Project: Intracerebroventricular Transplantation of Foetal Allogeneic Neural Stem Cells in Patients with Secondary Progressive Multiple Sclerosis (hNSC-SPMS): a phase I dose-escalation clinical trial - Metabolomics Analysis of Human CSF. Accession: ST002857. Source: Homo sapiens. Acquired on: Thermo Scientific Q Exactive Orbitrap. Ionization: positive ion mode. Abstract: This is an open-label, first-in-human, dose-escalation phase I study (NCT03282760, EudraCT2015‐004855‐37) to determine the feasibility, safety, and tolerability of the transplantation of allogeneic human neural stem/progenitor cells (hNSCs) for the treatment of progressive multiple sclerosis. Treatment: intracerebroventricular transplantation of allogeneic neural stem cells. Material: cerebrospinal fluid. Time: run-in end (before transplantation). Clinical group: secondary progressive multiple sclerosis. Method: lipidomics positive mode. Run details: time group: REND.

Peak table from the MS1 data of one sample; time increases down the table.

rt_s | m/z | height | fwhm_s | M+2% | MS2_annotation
30 | 502.3160 | 3.3e5 | 6 | - |
38 | 413.0728 | 3.9e5 | 7 | 17 |
40 | 263.0560 | 2.9e6 | 6 | - |
40 | 285.0379 | 4.4e5 | 6 | - |
40 | 264.0553 | 4.0e5 | 6 | - |
40 | 265.0529 | 3.1e5 | 6 | - |
40 | 309.2057 | 3.0e5 | 6 | - |
44 | 269.0689 | 4.1e5 | 8 | - |
44 | 267.0896 | 3.6e5 | 8 | - |
46 | 223.0635 | 1.8e7 | 8 | 11 |
46 | 337.0745 | 1.4e7 | 6 | 14 |
46 | 297.0822 | 6.5e6 | 6 | - |
46 | 299.0615 | 4.3e6 | 8 | - |
46 | 225.0427 | 4.0e6 | 8 | 9 |
46 | 224.0625 | 2.3e6 | 8 | 8 |
46 | 353.0485 | 1.9e6 | 6 | 21 |
46 | 315.0926 | 1.7e6 | 6 | - |
46 | 341.1083 | 1.6e6 | 8 | 14 |
46 | 227.0219 | 1.5e6 | 8 | - |
46 | 283.1209 | 1.4e6 | 8 | - |
46 | 281.0506 | 1.3e6 | 6 | - |
46 | 298.0815 | 1.2e6 | 6 | - |
46 | 248.0587 | 1.2e6 | 8 | - |
46 | 299.0786 | 9.1e5 | 6 | 5 |
46 | 250.0379 | 9.1e5 | 8 | - |
46 | 332.1192 | 8.6e5 | 6 | - |
46 | 300.0606 | 8.4e5 | 6 | - |
46 | 264.0900 | 8.2e5 | 8 | - |
46 | 229.0012 | 8.0e5 | 8 | - |
46 | 322.0774 | 7.6e5 | 6 | 12 |
46 | 285.1002 | 6.5e5 | 8 | - |
46 | 301.0581 | 5.9e5 | 6 | - |
46 | 226.0420 | 5.0e5 | 8 | - |
46 | 252.0172 | 4.9e5 | 8 | - |
46 | 287.0795 | 4.2e5 | 8 | - |
46 | 316.0921 | 3.4e5 | 6 | - |
46 | 207.0316 | 3.3e5 | 8 | - |
48 | 415.2110 | 2.0e7 | 8 | 4 |
48 | 453.1669 | 9.3e6 | 9 | 6 |
48 | 437.1930 | 6.7e6 | 8 | 4 |
48 | 432.2377 | 3.1e6 | 6 | 4 |
48 | 867.3703 | 1.1e6 | 6 | 20 |
48 | 281.1381 | 6.6e5 | 8 | - |
48 | 851.3964 | 6.0e5 | 6 | 13 |
49 | 473.2642 | 2.6e7 | 9 | 5 |
49 | 460.2689 | 9.6e5 | 8 | 4 |
49 | 502.3159 | 6.9e5 | 8 | 5 |
51 | 165.0509 | 8.6e5 | 76 | 15 |
53 | 225.1082 | 4.0e5 | 79 | - |
68 | 181.0284 | 3.7e5 | 76 | - |
68 | 309.2059 | 3.0e5 | 8 | - |
71 | 337.0747 | 4.8e6 | 17 | 13 |
71 | 332.1192 | 8.4e5 | 9 | - |
73 | 223.0635 | 4.8e7 | 7 | 10 |
73 | 297.0822 | 4.5e7 | 6 | 14 |
73 | 389.1113 | 2.7e7 | 6 | 18 |
73 | 299.0615 | 2.5e7 | 6 | - |
73 | 371.1009 | 2.3e7 | 6 | 18 |
73 | 411.0932 | 2.1e7 | 6 | 18 |
73 | 281.0507 | 1.3e7 | 5 | - |
73 | 225.0427 | 1.2e7 | 7 | 9 |
73 | 341.1084 | 8.4e6 | 6 | 13 |
73 | 355.0695 | 6.6e6 | 6 | 18 |
73 | 224.0625 | 6.3e6 | 7 | 7 |
73 | 209.1023 | 6.2e6 | 6 | 7 |
73 | 300.0609 | 5.0e6 | 6 | - |
73 | 322.0774 | 4.9e6 | 6 | - |
73 | 227.0219 | 4.5e6 | 7 | - |
73 | 427.0673 | 4.1e6 | 6 | 24 |
73 | 248.0587 | 3.6e6 | 7 | - |
73 | 301.0581 | 3.4e6 | 6 | - |
73 | 283.1209 | 3.4e6 | 9 | - |
73 | 149.0448 | 3.4e6 | 5 | 6 |
73 | 167.0553 | 3.1e6 | 6 | 6 |
73 | 250.0379 | 2.6e6 | 7 | - |
73 | 211.0815 | 2.6e6 | 6 | 6 |
73 | 229.0012 | 2.3e6 | 7 | - |
73 | 282.0497 | 2.1e6 | 5 | - |
73 | 190.0713 | 2.0e6 | 5 | 8 |
73 | 151.0240 | 1.9e6 | 5 | - |
73 | 315.0926 | 1.7e6 | 9 | - |
73 | 191.0916 | 1.7e6 | 5 | - |
73 | 264.0900 | 1.7e6 | 7 | 9 |
73 | 283.0475 | 1.7e6 | 5 | - |
73 | 226.0420 | 1.6e6 | 7 | 7 |
73 | 285.1002 | 1.6e6 | 7 | - |
73 | 252.0172 | 1.5e6 | 7 | - |
73 | 169.0346 | 1.4e6 | 6 | - |
73 | 192.0505 | 1.3e6 | 5 | - |
73 | 207.0315 | 1.2e6 | 7 | - |
73 | 283.0303 | 1.2e6 | 7 | - |
73 | 406.1380 | 1.2e6 | 6 | 19 |
73 | 287.0795 | 1.1e6 | 7 | - |
73 | 323.0766 | 9.2e5 | 6 | - |
73 | 269.0689 | 9.1e5 | 7 | - |
73 | 251.1491 | 8.7e5 | 6 | - |
73 | 434.1692 | 7.9e5 | 6 | 15 |
73 | 267.0896 | 7.2e5 | 7 | - |
73 | 338.1086 | 7.1e5 | 5 | 13 |
73 | 324.0739 | 6.6e5 | 7 | - |
73 | 415.1269 | 6.3e5 | 7 | - |
73 | 289.0587 | 5.9e5 | 7 | - |
73 | 228.0210 | 5.3e5 | 7 | - |
73 | 210.1017 | 5.3e5 | 6 | - |
73 | 359.1189 | 5.0e5 | 7 | 14 |
73 | 271.0481 | 4.8e5 | 7 | - |
73 | 253.1284 | 4.7e5 | 6 | - |
73 | 193.0710 | 4.5e5 | 5 | - |
73 | 249.0573 | 4.4e5 | 6 | - |
73 | 229.0189 | 4.4e5 | 7 | - |
73 | 284.1208 | 4.4e5 | 7 | - |
73 | 544.3396 | 4.3e5 | 6 | - | LPC 20:4, C28H50NO7P [M+H]+
73 | 302.0569 | 4.3e5 | 6 | - |
73 | 266.0691 | 4.0e5 | 7 | - |
73 | 150.0443 | 3.7e5 | 6 | - |
73 | 285.1173 | 3.5e5 | 9 | - |
73 | 471.1018 | 3.4e5 | 5 | 36 |
73 | 230.0005 | 3.3e5 | 7 | - |
73 | 250.0555 | 3.3e5 | 7 | - |
73 | 251.0368 | 3.3e5 | 6 | - |
73 | 316.0920 | 3.1e5 | 10 | - |
73 | 168.0549 | 3.1e5 | 6 | - |
73 | 174.0401 | 3.1e5 | 5 | - |
73 | 433.0754 | 3.1e5 | 6 | - |
73 | 420.1536 | 3.1e5 | 6 | - |
73 | 268.9780 | 3.0e5 | 5 | - |
73 | 393.1052 | 3.0e5 | 6 | - |
73 | 285.0094 | 2.9e5 | 7 | - |
73 | 357.1395 | 2.9e5 | 5 | - |
73 | 171.0138 | 2.8e5 | 5 | - |
73 | 213.0608 | 2.8e5 | 6 | - |
74 | 520.3394 | 2.1e6 | 6 | 5 |
74 | 408.1172 | 8.7e5 | 6 | - |
74 | 391.0905 | 7.2e5 | 9 | 23 |
74 | 359.0281 | 3.0e5 | 6 | 16 |
75 | 355.2839 | 1.4e6 | 9 | - |
75 | 395.2764 | 6.8e5 | 8 | - |
76 | 184.0818 | 1.7e6 | 112 | - |
79 | 478.3207 | 6.4e5 | 10 | - |
83 | 496.3394 | 2.6e6 | 6 | 5 | LPC 16:0, C24H50NO7P [M+H]+
88 | 522.3553 | 1.2e6 | 6 | - |
89 | 325.2347 | 6.7e5 | 5 | - |
89 | 285.2422 | 3.2e5 | 5 | - |
89 | 405.1064 | 2.9e5 | 4 | - |
92 | 336.3257 | 4.1e5 | 6 | - |
93 | 371.1008 | 9.0e7 | 9 | 18 |
93 | 297.0821 | 7.9e7 | 9 | 14 |
93 | 463.1299 | 7.7e7 | 6 | 25 | C23H22F3N2O3S+
93 | 223.0634 | 6.8e7 | 9 | 10 |
93 | 445.1194 | 4.6e7 | 6 | 24 |
93 | 281.0506 | 2.0e7 | 9 | - |
93 | 485.1120 | 1.9e7 | 6 | 23 |
93 | 480.1566 | 1.9e7 | 6 | 24 |
93 | 355.0694 | 1.9e7 | 9 | 16 |
93 | 224.0624 | 8.6e6 | 9 | 7 |
93 | 300.0607 | 6.9e6 | 9 | - |
93 | 149.0447 | 6.1e6 | 9 | 7 |
93 | 429.0882 | 6.0e6 | 6 | 26 |
93 | 167.0553 | 5.9e6 | 9 | 7 |
93 | 301.0580 | 4.7e6 | 9 | - |
93 | 501.0858 | 4.4e6 | 6 | 32 |
93 | 248.0586 | 3.9e6 | 9 | - |
93 | 190.0712 | 3.7e6 | 9 | 6 |
93 | 282.0495 | 3.2e6 | 9 | 10 |
93 | 521.1832 | 2.4e6 | 6 | 26 |
93 | 241.0739 | 2.1e6 | 6 | - |
93 | 207.0315 | 1.8e6 | 9 | 11 |
93 | 508.1881 | 1.8e6 | 6 | - |
93 | 467.1237 | 1.6e6 | 5 | - |
93 | 323.0766 | 1.4e6 | 9 | - |
93 | 338.1086 | 1.3e6 | 7 | 15 |
93 | 375.0936 | 9.8e5 | 7 | - |
93 | 449.1137 | 9.2e5 | 4 | - |
93 | 494.1722 | 6.7e5 | 6 | - |
93 | 150.0443 | 6.3e5 | 7 | - |
93 | 462.1463 | 5.9e5 | 4 | - |
93 | 416.1274 | 5.8e5 | 11 | - |
93 | 357.1395 | 5.7e5 | 9 | - |
93 | 168.0548 | 5.4e5 | 9 | - |
93 | 510.1850 | 4.5e5 | 5 | - |
93 | 489.1063 | 4.5e5 | 5 | - |
93 | 266.9975 | 4.3e5 | 9 | - |
93 | 268.9780 | 4.2e5 | 10 | - |
93 | 179.8771 | 4.1e5 | 9 | - |
93 | 147.0657 | 3.2e5 | 10 | - |
93 | 230.0004 | 2.8e5 | 10 | - |
94 | 299.0614 | 3.5e7 | 10 | - |
94 | 341.1083 | 1.3e7 | 10 | 12 |
94 | 225.0427 | 1.3e7 | 10 | 10 |
94 | 209.1022 | 1.1e7 | 10 | 6 |
94 | 322.0773 | 6.7e6 | 9 | - |
94 | 283.1209 | 4.5e6 | 10 | - |
94 | 191.0916 | 3.5e6 | 9 | 9 |
94 | 283.0474 | 2.5e6 | 9 | 5 |
94 | 250.0379 | 2.3e6 | 9 | - |
94 | 229.0012 | 2.2e6 | 10 | - |
94 | 251.1490 | 2.1e6 | 10 | 6 |
94 | 283.0302 | 1.8e6 | 9 | - |
94 | 264.0900 | 1.6e6 | 10 | - |
94 | 192.0505 | 1.4e6 | 10 | 8 |
94 | 252.0171 | 1.0e6 | 9 | - |
94 | 210.1017 | 9.4e5 | 10 | - |
94 | 324.0739 | 8.6e5 | 9 | - |
94 | 267.0896 | 7.7e5 | 11 | - |
94 | 352.3206 | 6.7e5 | 7 | - |
94 | 289.0587 | 6.4e5 | 9 | - |
94 | 302.0568 | 5.8e5 | 9 | - |
94 | 228.0210 | 5.7e5 | 9 | - |
94 | 359.1189 | 5.6e5 | 9 | 11 |
94 | 284.1207 | 4.9e5 | 12 | - |
94 | 271.0480 | 4.7e5 | 10 | - |
94 | 285.1173 | 4.1e5 | 11 | - |
94 | 250.0554 | 3.8e5 | 9 | - |
94 | 285.0095 | 3.7e5 | 10 | - |
94 | 192.0911 | 3.3e5 | 9 | - |
94 | 284.0290 | 3.0e5 | 9 | - |
94 | 251.0367 | 3.0e5 | 9 | - |
95 | 389.1112 | 2.9e7 | 7 | 17 |
95 | 227.0219 | 4.3e6 | 10 | 10 |
95 | 211.0814 | 3.3e6 | 10 | 6 |
95 | 151.0240 | 2.5e6 | 9 | 8 |
95 | 226.0420 | 1.7e6 | 10 | 6 |
95 | 169.0345 | 1.7e6 | 10 | 8 |
95 | 285.1001 | 1.6e6 | 11 | - |
95 | 406.1378 | 1.4e6 | 7 | 15 |
95 | 287.0794 | 1.2e6 | 10 | - |
95 | 269.0689 | 8.0e5 | 10 | - |
95 | 193.0710 | 7.1e5 | 10 | - |
95 | 253.1283 | 5.8e5 | 12 | - |
95 | 249.0573 | 4.3e5 | 9 | - |
95 | 174.0400 | 4.3e5 | 9 | - |
95 | 471.1018 | 3.7e5 | 9 | 28 |
95 | 266.0691 | 3.2e5 | 9 | - |
95 | 213.0608 | 3.1e5 | 10 | - |
95 | 393.1050 | 3.1e5 | 9 | - |
95 | 267.0341 | 3.0e5 | 9 | - |
95 | 343.0892 | 2.9e5 | 10 | - |
95 | 212.0806 | 2.8e5 | 9 | - |
97 | 411.0932 | 1.2e7 | 9 | 17 |
97 | 427.0673 | 1.9e6 | 9 | - |
97 | 280.2633 | 6.5e5 | 9 | - |
97 | 434.1692 | 5.0e5 | 9 | 26 |
97 | 420.1534 | 3.9e5 | 7 | - |
98 | 520.3394 | 2.2e6 | 6 | - | LPC 18:2, C26H50NO7P [M+H]+
98 | 408.1172 | 1.1e6 | 7 | 19 |
98 | 403.1270 | 9.8e5 | 5 | - |
98 | 391.0906 | 9.3e5 | 7 | 16 |
98 | 237.0790 | 9.0e5 | 5 | - |
98 | 359.0282 | 4.6e5 | 15 | - |
98 | 544.3394 | 4.3e5 | 6 | - |
98 | 425.1089 | 4.1e5 | 5 | - |
98 | 373.0794 | 2.9e5 | 7 | - |
99 | 355.2839 | 1.3e6 | 14 | - |
99 | 395.2763 | 4.9e5 | 11 | - |
99 | 433.1377 | 3.6e5 | 9 | 25 |
101 | 524.3708 | 9.6e5 | 5 | - | LPC 18:0, C26H54NO7P [M+H]+
103 | 558.1340 | 9.4e5 | 5 | - |
103 | 671.1985 | 2.8e5 | 6 | 40 |
104 | 630.1727 | 3.7e5 | 5 | 40 |
106 | 354.3363 | 5.6e5 | 6 | - |
106 | 412.3891 | 5.5e5 | 5 | - |
106 | 336.3259 | 4.7e5 | 16 | - |
108 | 353.2659 | 5.4e6 | 9 | 2 |
108 | 282.2788 | 3.8e6 | 6 | - |
108 | 496.3394 | 2.7e6 | 6 | - | LPC 16:0, C24H50NO7P [M+H]+
108 | 654.3307 | 1.6e6 | 4 | - |
108 | 637.3041 | 1.2e6 | 5 | - |
108 | 413.2745 | 9.3e5 | 10 | 12 |
108 | 695.3571 | 6.6e5 | 4 | - |
108 | 376.3177 | 5.0e5 | 7 | - |
109 | 554.1753 | 1.5e8 | 6 | 34 |
109 | 537.1489 | 3.4e7 | 6 | 30 |
109 | 519.1384 | 1.4e7 | 6 | 31 |
109 | 313.2733 | 2.2e6 | 10 | - |
109 | 503.1070 | 1.8e6 | 7 | 29 |
109 | 331.2838 | 1.3e6 | 10 | - |
109 | 316.0921 | 6.7e5 | 5 | - |
109 | 568.1913 | 6.4e5 | 7 | 40 |
109 | 317.0891 | 4.9e5 | 5 | - |
109 | 341.0530 | 4.1e5 | 6 | - |
109 | 370.9040 | 3.0e5 | 10 | - |
109 | 429.2514 | 2.9e5 | 7 | - |
109 | 536.1654 | 2.9e5 | 5 | - |
110 | 595.2017 | 1.1e7 | 7 | 32 |
110 | 559.1309 | 9.8e6 | 7 | 28 |
110 | 356.0693 | 9.1e6 | 11 | - |
110 | 315.0926 | 3.6e6 | 6 | - |
110 | 375.0933 | 2.4e6 | 11 | - |
110 | 575.1045 | 2.4e6 | 6 | 40 |
110 | 582.2064 | 1.7e6 | 6 | 28 |
110 | 358.0657 | 1.0e6 | 12 | - |
110 | 266.9976 | 5.9e5 | 13 | - |
110 | 359.0625 | 3.8e5 | 5 | - |
111 | 522.3551 | 1.2e6 | 7 | - | LPC 18:1, C26H52NO7P [M+H]+
111 | 618.1005 | 8.4e5 | 6 | 46 |
111 | 165.0508 | 4.1e5 | 32 | - |
113 | 405.1062 | 3.2e5 | 6 | - |
114 | 325.2350 | 5.1e5 | 9 | - |
114 | 285.2420 | 3.0e5 | 9 | - |
115 | 463.1301 | 7.7e7 | 9 | 25 | C23H22F3N2O3S+
115 | 297.0822 | 7.0e7 | 7 | - |
115 | 445.1196 | 6.4e7 | 6 | 24 |
115 | 223.0634 | 6.2e7 | 12 | - |
115 | 299.0615 | 3.0e7 | 9 | - |
115 | 281.0506 | 1.8e7 | 6 | - |
115 | 485.1121 | 1.4e7 | 10 | 21 |
115 | 298.0819 | 1.4e7 | 7 | - |
115 | 341.1084 | 1.3e7 | 9 | 12 |
115 | 225.0427 | 1.1e7 | 12 | 10 |
115 | 209.1022 | 1.0e7 | 7 | 6 |
115 | 299.0786 | 8.9e6 | 9 | 5 |
115 | 429.0884 | 8.3e6 | 9 | 20 |
115 | 224.0627 | 7.5e6 | 12 | 8 |
115 | 494.1723 | 6.3e6 | 6 | 21 |
115 | 225.0602 | 6.2e6 | 12 | 3 |
115 | 300.0606 | 5.5e6 | 9 | - |
115 | 322.0774 | 5.2e6 | 9 | - |
115 | 149.0448 | 5.0e6 | 6 | 6 |
115 | 167.0553 | 4.9e6 | 7 | 7 |
115 | 283.1209 | 4.8e6 | 13 | - |
115 | 191.0916 | 3.8e6 | 6 | 7 |
115 | 301.0581 | 3.8e6 | 9 | - |
115 | 227.0219 | 3.4e6 | 12 | - |
115 | 282.0499 | 3.3e6 | 6 | 8 |
115 | 501.0860 | 3.0e6 | 10 | 29 |
115 | 248.0587 | 2.9e6 | 12 | - |
115 | 190.0712 | 2.6e6 | 6 | 7 |
115 | 477.1460 | 2.4e6 | 5 | 24 |
115 | 211.0815 | 2.3e6 | 9 | 8 |
115 | 283.0473 | 2.2e6 | 9 | - |
115 | 251.1491 | 2.2e6 | 7 | 5 |
115 | 521.1832 | 2.0e6 | 7 | - |
115 | 207.0318 | 2.0e6 | 12 | - |
115 | 229.0013 | 2.0e6 | 12 | - |
115 | 250.0379 | 1.8e6 | 7 | - |
115 | 237.0790 | 1.6e6 | 10 | - |
115 | 151.0240 | 1.6e6 | 7 | - |
115 | 508.1887 | 1.6e6 | 7 | 21 |
115 | 467.1247 | 1.6e6 | 9 | - |
115 | 283.0303 | 1.5e6 | 9 | - |
115 | 285.1001 | 1.5e6 | 13 | - |
115 | 264.0899 | 1.3e6 | 15 | - |
115 | 226.0418 | 1.3e6 | 12 | 10 |
115 | 169.0346 | 1.3e6 | 6 | - |
115 | 449.1147 | 1.2e6 | 7 | - |
115 | 287.0794 | 1.1e6 | 11 | - |
115 | 323.0766 | 1.0e6 | 6 | - |
115 | 210.1017 | 1.0e6 | 7 | - |
115 | 192.0505 | 9.3e5 | 7 | - |
115 | 338.1086 | 9.2e5 | 9 | 19 |
115 | 252.0171 | 8.6e5 | 11 | - |
115 | 462.1464 | 7.8e5 | 7 | - |
115 | 269.0689 | 7.5e5 | 12 | - |
115 | 267.0896 | 7.1e5 | 13 | - |
115 | 324.0738 | 6.8e5 | 6 | - |
115 | 302.0572 | 5.8e5 | 6 | - |
115 | 373.0794 | 5.6e5 | 11 | - |
115 | 193.0710 | 5.5e5 | 7 | - |
115 | 289.0586 | 5.5e5 | 12 | - |
115 | 357.1398 | 5.5e5 | 9 | 15 |
115 | 359.1193 | 5.2e5 | 10 | - |
115 | 284.1205 | 5.2e5 | 13 | - |
115 | 228.0211 | 4.9e5 | 11 | - |
115 | 540.1234 | 4.9e5 | 7 | 29 |
115 | 168.0548 | 4.7e5 | 6 | - |
115 | 268.9781 | 4.6e5 | 13 | - |
115 | 227.1126 | 4.5e5 | 7 | - |
115 | 499.1279 | 4.4e5 | 4 | - |
115 | 271.0481 | 4.4e5 | 11 | - |
115 | 150.0443 | 4.3e5 | 7 | - |
115 | 285.1173 | 4.3e5 | 13 | - |
115 | 229.0188 | 4.2e5 | 6 | - |
115 | 192.0911 | 4.2e5 | 6 | - |
115 | 285.0094 | 4.1e5 | 15 | - |
115 | 179.8769 | 3.5e5 | 7 | - |
115 | 489.1066 | 3.2e5 | 10 | - |
115 | 505.0853 | 3.1e5 | 12 | - |
115 | 249.0575 | 3.1e5 | 7 | - |
115 | 267.0342 | 3.0e5 | 6 | - |
115 | 343.0894 | 2.8e5 | 9 | - |
117 | 352.3205 | 5.8e5 | 10 | - |
117 | 704.1895 | 3.9e5 | 5 | 63 |
117 | 745.2181 | 2.9e5 | 7 | 51 |
119 | 480.1568 | 2.9e7 | 7 | 24 |
119 | 505.1771 | 4.8e6 | 5 | 21 |
119 | 415.0363 | 2.3e6 | 6 | 21 |
119 | 507.0950 | 9.3e5 | 6 | 27 |
119 | 359.0283 | 7.7e5 | 9 | 15 |
119 | 523.1850 | 7.3e5 | 10 | 26 |
119 | 431.0678 | 7.0e5 | 9 | 27 |
119 | 484.1513 | 6.5e5 | 7 | - |
119 | 545.1205 | 5.9e5 | 5 | 40 |
119 | 447.0996 | 5.6e5 | 5 | 27 |
119 | 489.1454 | 5.6e5 | 10 | 21 |
119 | 341.0166 | 4.9e5 | 10 | - |
119 | 547.2244 | 4.7e5 | 4 | - |
119 | 486.1448 | 4.7e5 | 4 | - |
119 | 433.1376 | 3.4e5 | 6 | - |
119 | 468.1249 | 3.3e5 | 10 | - |
120 | 403.1269 | 1.1e6 | 6 | 19 |
